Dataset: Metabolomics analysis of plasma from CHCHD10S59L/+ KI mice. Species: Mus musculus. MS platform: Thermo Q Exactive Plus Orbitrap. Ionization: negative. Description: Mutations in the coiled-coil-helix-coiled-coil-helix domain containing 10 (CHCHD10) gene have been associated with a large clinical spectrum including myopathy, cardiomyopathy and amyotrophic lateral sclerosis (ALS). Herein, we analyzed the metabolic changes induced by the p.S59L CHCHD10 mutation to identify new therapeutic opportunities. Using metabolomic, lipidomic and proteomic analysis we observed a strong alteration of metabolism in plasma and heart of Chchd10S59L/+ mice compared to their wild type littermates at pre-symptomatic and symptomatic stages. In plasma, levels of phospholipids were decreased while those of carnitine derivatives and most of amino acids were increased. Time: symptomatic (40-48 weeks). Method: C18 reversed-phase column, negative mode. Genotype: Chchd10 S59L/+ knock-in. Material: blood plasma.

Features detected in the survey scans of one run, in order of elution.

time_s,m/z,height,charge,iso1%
662,323.148,6.5e5,1,23
662,146.960,5.4e5,-,-
663,272.187,3.2e5,1,21
663,267.144,2.2e5,-,-
663,391.136,2.0e5,-,-
663,400.246,1.7e5,-,-
663,385.271,1.6e5,-,-
663,460.194,1.6e5,-,-
663,392.206,4.6e5,1,18
663,628.348,4.4e5,1,35
663,236.096,2.6e5,-,-
663,262.145,2.2e5,-,-
663,367.261,1.8e5,-,-
663,209.118,1.8e5,-,-
663,290.029,1.5e5,-,-
663,395.256,8.2e5,1,20
663,118.926,3.6e5,-,-
663,294.102,2.5e5,-,-
664,323.187,3.7e5,1,22
665,278.107,2.1e5,-,-
665,369.229,7.5e5,-,-
665,261.026,2.7e5,-,-
665,210.150,2.7e5,1,19
665,613.320,1.9e5,-,-
665,399.203,8.2e5,1,23
665,299.187,2.2e5,-,-
666,367.224,7.8e5,1,21
666,357.204,2.1e5,-,-
666,269.140,1.7e5,-,-
666,612.317,5.6e5,-,-
666,431.229,5.0e5,1,22
666,349.203,2.4e5,-,-
666,255.161,2.5e5,1,20
667,597.325,2.0e5,-,-
667,592.290,2.2e5,1,43
667,309.208,2.1e5,-,-
668,636.317,3.4e5,1,37
668,225.113,3.4e5,-,-
668,309.171,2.6e5,-,-
668,495.218,2.6e5,1,42
668,285.171,2.5e5,-,-
668,363.266,1.7e5,-,-
668,173.118,7.4e5,-,-
668,118.926,3.1e5,-,-
668,367.261,2.4e5,1,20
668,171.102,2.1e5,-,-
668,464.302,1.7e5,-,-
668,376.271,1.5e5,-,-
669,191.107,3.5e5,1,22
669,327.182,3.2e5,1,20
669,427.282,1.8e5,-,-
669,190.928,4.6e5,-,-
669,313.098,3.0e5,-,-
669,241.106,1.5e5,-,-
669,483.218,5.7e5,-,-
669,387.102,3.3e5,-,-
670,319.114,8.4e5,-,-
670,214.145,8.2e5,1,13
670,640.328,3.6e5,1,44
670,381.085,2.1e5,-,-
670,345.229,3.1e5,1,27
670,287.187,2.5e5,-,-
670,326.904,1.9e5,-,-
670,555.385,1.8e5,-,-
670,391.136,1.7e5,-,-
670,323.148,6.5e5,1,18
671,608.302,3.2e5,-,-
671,395.206,3.1e5,-,-
671,327.229,2.3e5,-,-
671,512.371,5.5e5,1,39
671,554.382,5.4e5,-,-
671,465.209,3.9e5,-,-
671,400.207,1.5e5,-,-
671,533.197,2.0e5,-,-
672,118.926,3.2e5,-,-
672,270.208,2.2e5,1,27
672,239.129,1.9e5,-,-
672,370.233,1.8e5,-,-
672,199.043,4.7e5,-,-
672,253.145,3.4e5,-,-
672,258.171,2.3e5,-,-
672,331.192,2.2e5,-,-
672,342.229,2.9e5,1,32
673,187.133,1.0e6,1,14
673,255.122,2.8e5,-,-
673,484.220,2.3e5,-,-
673,387.243,3.2e5,1,23
674,351.266,2.0e5,1,26
674,329.177,2.5e5,1,23
674,102.956,7.2e5,-,-
674,372.240,6.5e5,1,22
675,117.918,8.2e5,-,-
675,114.933,5.8e5,-,-
675,410.222,3.8e5,-,-
675,118.926,3.6e5,-,-
675,488.239,2.8e5,1,31
675,241.145,2.1e5,-,-
675,287.151,1.9e5,-,-
675,317.197,1.6e5,-,-
675,399.203,7.8e5,1,20
